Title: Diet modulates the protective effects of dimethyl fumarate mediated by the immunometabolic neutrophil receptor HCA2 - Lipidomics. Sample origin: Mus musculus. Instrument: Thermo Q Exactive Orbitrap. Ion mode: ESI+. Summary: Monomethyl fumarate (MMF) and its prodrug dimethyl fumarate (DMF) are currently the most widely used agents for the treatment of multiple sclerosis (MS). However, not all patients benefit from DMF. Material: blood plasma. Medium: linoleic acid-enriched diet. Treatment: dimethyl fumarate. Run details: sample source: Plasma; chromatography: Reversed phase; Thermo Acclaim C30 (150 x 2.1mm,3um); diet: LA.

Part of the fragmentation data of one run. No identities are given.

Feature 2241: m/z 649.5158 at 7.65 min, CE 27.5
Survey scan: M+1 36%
67.054 39
79.054 58
81.070 60
83.086 45
91.950 100
91.955 48
93.070 60
95.086 50
105.070 58
117.070 35
119.086 34
121.101 43
131.085 26
135.117 41
184.073 30

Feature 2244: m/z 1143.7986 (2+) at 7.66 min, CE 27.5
164.375 46
190.339 51
191.382 47
220.892 47
256.912 51
264.859 49
275.589 51
335.798 60
355.272 56
585.439 71
595.468 100
719.462 84
778.536 91
940.580 73
1638.860 88

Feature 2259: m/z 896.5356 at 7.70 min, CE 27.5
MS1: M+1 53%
86.097 29
146.982 53
337.274 7
623.507 10
645.487 100
769.479 26
828.553 13

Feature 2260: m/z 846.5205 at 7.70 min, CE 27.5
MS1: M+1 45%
86.097 45
91.952 9
146.982 100
162.956 8
573.490 25
595.471 95
663.490 5
719.464 38
778.535 21

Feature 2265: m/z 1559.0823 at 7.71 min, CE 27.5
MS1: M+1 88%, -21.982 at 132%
146.982 100
174.868 13
179.863 13
184.073 33
192.822 13
220.369 17
223.354 14
569.454 39
595.466 36
619.474 32
645.492 73
646.496 66
693.447 33
1033.959 25
1112.758 28
1193.900 25
1229.677 25

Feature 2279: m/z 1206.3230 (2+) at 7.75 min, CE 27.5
343.266 5
373.027 5
384.085 5
439.600 4
468.319 5
489.877 5
573.494 7
595.473 33
596.471 10
623.502 8
645.487 100
646.492 33
719.466 22
720.470 6
769.481 46
770.489 11
778.540 21
779.547 7
828.549 39
829.555 12
1155.598 6
1278.828 6

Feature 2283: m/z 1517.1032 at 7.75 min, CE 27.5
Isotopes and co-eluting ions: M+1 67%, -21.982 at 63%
106.865 17
114.059 19
146.982 59
437.268 18
528.477 100
532.605 16
645.482 59
652.474 79
711.536 25
828.552 20

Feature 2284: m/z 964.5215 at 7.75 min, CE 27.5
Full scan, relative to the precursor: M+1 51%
86.097 27
91.950 87
146.982 51
239.920 12
645.489 100
704.091 15
769.477 21
951.480 12

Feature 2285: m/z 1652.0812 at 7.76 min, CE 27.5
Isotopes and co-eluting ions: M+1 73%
114.912 14
133.820 14
146.982 43
242.815 25
253.504 22
273.671 27
280.855 26
337.475 26
352.738 26
595.472 49
645.491 100
778.535 46
828.553 42
850.170 32
855.389 33
1333.493 32
1342.105 38
1535.115 32

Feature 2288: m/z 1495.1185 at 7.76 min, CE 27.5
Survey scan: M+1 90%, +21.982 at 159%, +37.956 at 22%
109.926 8
156.800 8
184.074 100
315.838 7
542.149 8
1312.828 10

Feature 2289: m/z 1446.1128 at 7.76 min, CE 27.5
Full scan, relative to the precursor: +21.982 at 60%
146.982 28
184.074 100
514.116 22
528.476 23
529.480 33
535.861 22
537.677 19
556.706 25
652.462 34
898.251 22
1008.584 29
1161.210 28

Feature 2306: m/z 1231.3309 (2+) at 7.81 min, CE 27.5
170.748 9
221.964 8
252.517 8
424.498 10
645.488 100
646.491 29
769.488 47
770.481 21
798.456 11
828.548 43
829.564 13
887.827 11
1126.552 13
2255.302 13

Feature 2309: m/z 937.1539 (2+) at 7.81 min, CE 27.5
133.086 12
166.159 4
177.113 6
183.224 4
248.816 5
309.280 100
309.314 6
310.284 16
355.984 6
414.356 5
1008.192 6

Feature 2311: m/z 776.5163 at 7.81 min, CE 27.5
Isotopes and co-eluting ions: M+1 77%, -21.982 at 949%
62.087 6
86.097 24
91.953 37
111.014 6
146.983 15
184.074 100
185.077 19
186.078 7
242.791 6
442.722 6
456.382 8
571.472 20
593.455 28

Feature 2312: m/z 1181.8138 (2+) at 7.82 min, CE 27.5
244.620 24
286.095 23
325.303 26
346.594 26
484.458 30
595.475 64
645.491 100
719.466 46
778.538 60
1160.089 38
1354.995 37
1480.271 37

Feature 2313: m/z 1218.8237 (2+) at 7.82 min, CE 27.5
168.389 15
192.456 16
301.435 21
342.672 18
595.474 25
603.095 20
619.472 45
645.487 100
646.499 22
719.454 24
769.484 52
773.731 27
802.547 28
828.556 43
1365.324 24
1383.832 24
2054.145 26

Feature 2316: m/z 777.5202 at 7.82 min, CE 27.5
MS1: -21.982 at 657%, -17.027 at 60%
56.066 16
66.052 18
76.896 17
86.097 44
91.951 100
146.982 48
184.074 96
594.461 23

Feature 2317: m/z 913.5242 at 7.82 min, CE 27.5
76.932 26
79.999 20
89.060 24
91.947 35
91.953 85
97.853 23
146.982 38
227.115 21
347.758 20
440.245 26
483.683 27
645.483 100

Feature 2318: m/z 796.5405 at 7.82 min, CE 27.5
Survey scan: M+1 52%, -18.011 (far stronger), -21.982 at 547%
86.097 89
91.950 74
120.048 20
146.982 70
184.074 100
192.219 23
226.903 29
377.267 48
613.483 86
737.462 71

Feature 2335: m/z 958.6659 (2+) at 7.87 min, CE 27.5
133.086 10
309.279 100
310.283 22
373.967 4
782.209 5
980.928 5

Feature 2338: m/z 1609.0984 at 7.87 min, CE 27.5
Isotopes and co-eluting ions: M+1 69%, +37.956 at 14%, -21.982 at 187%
119.557 26
136.708 29
138.990 30
146.982 96
179.737 35
221.729 42
324.159 42
326.180 44
491.062 44
497.352 56
619.475 100
645.488 83
661.812 46
769.491 60
828.555 66

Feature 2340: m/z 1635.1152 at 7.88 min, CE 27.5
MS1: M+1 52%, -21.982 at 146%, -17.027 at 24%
125.018 15
142.280 17
146.982 40
245.955 21
327.048 23
515.507 31
645.488 100
646.500 45
818.224 30
947.321 29
1515.997 35

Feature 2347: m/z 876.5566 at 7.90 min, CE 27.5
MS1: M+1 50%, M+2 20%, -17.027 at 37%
84.052 28
91.949 100
91.955 71
109.113 32
160.933 31
186.065 32
202.903 37
384.830 35
485.290 36

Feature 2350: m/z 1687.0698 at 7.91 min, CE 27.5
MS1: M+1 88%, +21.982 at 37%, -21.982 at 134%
146.982 48
147.545 10
157.250 8
184.074 40
186.447 9
279.808 11
302.148 11
401.153 12
526.043 12
533.128 12
619.476 17
621.491 33
622.486 30
645.483 100
745.489 22
746.485 18
769.486 27
813.346 14
828.555 25
907.915 15
1161.618 16
1384.378 15

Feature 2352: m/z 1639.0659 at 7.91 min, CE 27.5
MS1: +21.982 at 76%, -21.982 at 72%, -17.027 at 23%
146.982 11
184.074 100
379.732 4
399.556 4
596.479 9
664.275 5
1304.435 7

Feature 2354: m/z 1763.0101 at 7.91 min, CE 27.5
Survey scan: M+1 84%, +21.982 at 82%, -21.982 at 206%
124.248 4
193.188 5
209.735 5
220.485 5
286.991 100
287.998 9
313.275 8
340.298 7
372.265 5
396.596 6
460.609 8
599.506 12
903.501 41
904.503 20
1675.839 10

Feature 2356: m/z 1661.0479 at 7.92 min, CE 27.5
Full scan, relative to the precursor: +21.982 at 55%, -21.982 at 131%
130.499 17
146.982 80
152.253 17
184.074 48
304.997 22
488.286 28
554.912 26
596.480 45
619.474 100
621.484 29
645.493 34
652.807 33
743.467 42

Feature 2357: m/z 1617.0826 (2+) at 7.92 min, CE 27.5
290.622 80
1687.473 100

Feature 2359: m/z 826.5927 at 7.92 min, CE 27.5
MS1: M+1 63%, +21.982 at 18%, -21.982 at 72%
86.097 10
91.951 12
146.982 7
184.074 100
643.458 14

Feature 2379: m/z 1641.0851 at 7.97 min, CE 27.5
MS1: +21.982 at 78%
184.074 100

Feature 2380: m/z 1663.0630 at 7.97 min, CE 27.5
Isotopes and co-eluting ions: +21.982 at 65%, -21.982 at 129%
120.033 5
127.734 5
146.982 66
184.074 100
185.075 8
198.088 9
199.253 7
253.218 8
288.937 8
301.589 8
314.462 8
358.553 9
427.124 9
455.797 9
595.469 29
621.488 100
745.483 38
804.554 31
1320.611 12

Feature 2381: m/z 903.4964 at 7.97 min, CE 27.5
91.953 21
286.991 100
305.001 6
507.776 5
903.500 20

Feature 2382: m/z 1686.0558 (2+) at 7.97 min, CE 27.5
233.909 10
264.583 10
595.476 27
599.503 20
621.486 100
622.496 44
646.492 14
719.481 18
745.479 55
746.480 21
804.552 65
820.927 13
841.858 15
903.488 16
1125.296 16

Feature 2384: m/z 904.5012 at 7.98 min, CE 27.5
89.060 6
91.949 12
91.954 14
149.835 6
286.991 100
287.020 7
287.995 17
322.181 7
364.074 7
904.496 20

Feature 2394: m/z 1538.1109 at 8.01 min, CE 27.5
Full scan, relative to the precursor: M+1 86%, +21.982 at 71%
184.074 100

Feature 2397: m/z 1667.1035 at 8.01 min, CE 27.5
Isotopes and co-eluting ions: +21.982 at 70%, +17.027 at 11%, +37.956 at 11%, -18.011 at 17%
184.074 100

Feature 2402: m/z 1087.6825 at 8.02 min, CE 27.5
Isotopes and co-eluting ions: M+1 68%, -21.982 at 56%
91.950 25
91.956 7
120.854 4
884.618 15
923.444 4
979.224 4
1087.689 100

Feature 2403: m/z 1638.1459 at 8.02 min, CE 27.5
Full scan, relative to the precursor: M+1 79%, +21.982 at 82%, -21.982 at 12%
125.000 4
146.982 6
184.074 100
620.053 4
621.485 7
640.669 5
903.671 5
1126.969 4

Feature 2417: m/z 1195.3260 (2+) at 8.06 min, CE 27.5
206.317 15
351.616 17
359.722 20
430.511 20
621.480 100
622.492 31
645.488 24
745.482 87
804.554 74
805.592 26
1068.514 25
1100.427 22
1173.278 23
1609.787 25

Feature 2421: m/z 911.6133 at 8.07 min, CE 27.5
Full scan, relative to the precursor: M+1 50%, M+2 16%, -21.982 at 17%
74.103 2
89.060 4
91.952 6
134.021 2
303.913 2
513.824 3
539.787 2
911.618 100

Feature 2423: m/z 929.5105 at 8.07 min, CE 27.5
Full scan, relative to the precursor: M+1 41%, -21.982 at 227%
89.060 5
91.951 14
286.991 100
305.004 4
485.208 5
831.169 4
929.508 17

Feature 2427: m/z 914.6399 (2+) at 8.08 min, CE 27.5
133.086 13
146.982 6
282.204 5
294.829 5
309.279 100
310.282 24
488.472 6
515.335 7
665.407 7
848.766 6
1107.068 7

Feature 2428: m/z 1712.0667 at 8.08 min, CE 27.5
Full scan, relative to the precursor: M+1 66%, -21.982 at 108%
120.306 13
141.014 16
146.982 76
151.360 20
184.074 31
200.512 19
479.785 29
512.430 28
599.510 32
621.490 100
622.501 39
671.505 35
804.547 36

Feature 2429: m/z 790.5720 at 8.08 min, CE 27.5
86.097 42
91.953 5
146.982 82
184.074 79
299.259 9
585.488 11
607.471 100
731.464 14

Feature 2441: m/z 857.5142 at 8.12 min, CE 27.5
86.097 5
184.074 100
185.077 11

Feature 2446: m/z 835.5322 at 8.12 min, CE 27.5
86.097 5
91.951 6
184.074 100
185.078 27
186.078 20

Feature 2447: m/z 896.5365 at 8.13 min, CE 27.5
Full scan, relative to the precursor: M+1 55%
86.097 31
88.009 5
91.950 44
131.019 5
146.982 43
231.025 5
623.504 10
645.487 100
769.482 29
828.542 10

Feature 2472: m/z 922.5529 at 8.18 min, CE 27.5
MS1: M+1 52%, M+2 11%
86.097 32
91.953 15
146.982 48
372.731 5
671.503 100
673.740 5
795.494 24
854.561 13

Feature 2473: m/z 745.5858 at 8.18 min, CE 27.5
184.074 100
185.077 12

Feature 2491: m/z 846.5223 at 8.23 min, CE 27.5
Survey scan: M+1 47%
86.097 37
91.953 6
146.982 81
184.074 15
573.490 18
595.472 100
719.465 37
778.536 21

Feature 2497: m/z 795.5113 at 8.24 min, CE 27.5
86.097 4
184.074 100
185.077 12

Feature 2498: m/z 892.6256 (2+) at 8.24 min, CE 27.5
129.308 6
133.086 15
147.422 6
153.273 8
163.018 8
191.124 6
205.198 6
309.279 100
448.594 9
547.341 9
683.268 10

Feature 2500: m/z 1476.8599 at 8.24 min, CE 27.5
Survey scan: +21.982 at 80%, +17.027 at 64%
126.056 34
169.976 33
184.074 39
204.087 100
264.269 57
636.314 33
728.046 31

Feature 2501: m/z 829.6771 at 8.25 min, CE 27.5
86.097 42
91.950 12
146.982 87
184.074 81
624.504 12
645.482 9
646.490 100
770.479 9

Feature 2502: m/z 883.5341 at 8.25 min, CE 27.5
86.097 5
91.952 17
154.845 4
184.074 100
185.078 8
283.020 43
540.495 5
736.637 5

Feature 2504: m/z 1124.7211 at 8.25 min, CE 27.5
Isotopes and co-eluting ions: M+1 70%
91.952 100
95.869 19
101.072 23
184.074 55
211.926 18
221.778 18
397.284 17
549.091 17
659.040 18

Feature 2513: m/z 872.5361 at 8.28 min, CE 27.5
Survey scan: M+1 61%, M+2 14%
69.054 5
86.097 35
91.954 11
146.982 84
309.281 4
599.507 18
621.487 100
689.505 7
745.482 34
804.554 23

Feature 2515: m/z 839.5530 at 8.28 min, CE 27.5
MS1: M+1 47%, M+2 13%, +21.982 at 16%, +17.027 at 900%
86.097 77
91.948 90
91.954 100
282.122 52
372.299 50
498.348 61
620.897 60

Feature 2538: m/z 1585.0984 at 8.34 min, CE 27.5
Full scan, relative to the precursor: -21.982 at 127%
146.982 65
184.073 14
198.089 10
542.493 8
573.490 8
574.503 6
595.472 70
596.474 41
623.507 11
624.508 7
645.489 100
646.490 73
647.502 6
666.490 7
719.470 30
720.472 15
769.484 32
770.488 25
778.546 18
779.543 12
828.555 20
829.560 17

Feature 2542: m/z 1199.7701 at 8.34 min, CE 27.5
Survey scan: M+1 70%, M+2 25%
86.097 6
91.952 27
177.053 6
329.290 6
1123.037 7
1199.780 100

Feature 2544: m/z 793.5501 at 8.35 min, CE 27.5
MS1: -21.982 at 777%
74.053 8
81.924 6
84.023 6
86.097 32
91.950 28
146.982 77
184.074 41
542.493 100
587.525 8
588.503 9
610.487 24
611.024 8
666.483 62
725.561 12

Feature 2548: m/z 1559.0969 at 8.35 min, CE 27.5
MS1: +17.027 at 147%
108.734 7
135.618 8
146.982 67
154.474 8
184.074 47
189.023 10
229.642 9
367.854 11
394.660 13
542.493 96
543.498 31
595.472 52
596.476 28
645.492 100
646.491 59
666.487 52
667.491 29
719.460 20
769.483 38
1011.775 14
1054.827 16

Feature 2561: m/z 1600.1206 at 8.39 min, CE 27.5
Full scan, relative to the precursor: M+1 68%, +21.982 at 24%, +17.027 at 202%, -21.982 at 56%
146.982 7
184.074 100
238.019 5
406.035 4
420.324 5
542.496 8
608.983 5
645.487 16
646.494 16
666.481 12
696.900 5
828.557 6
1257.457 6
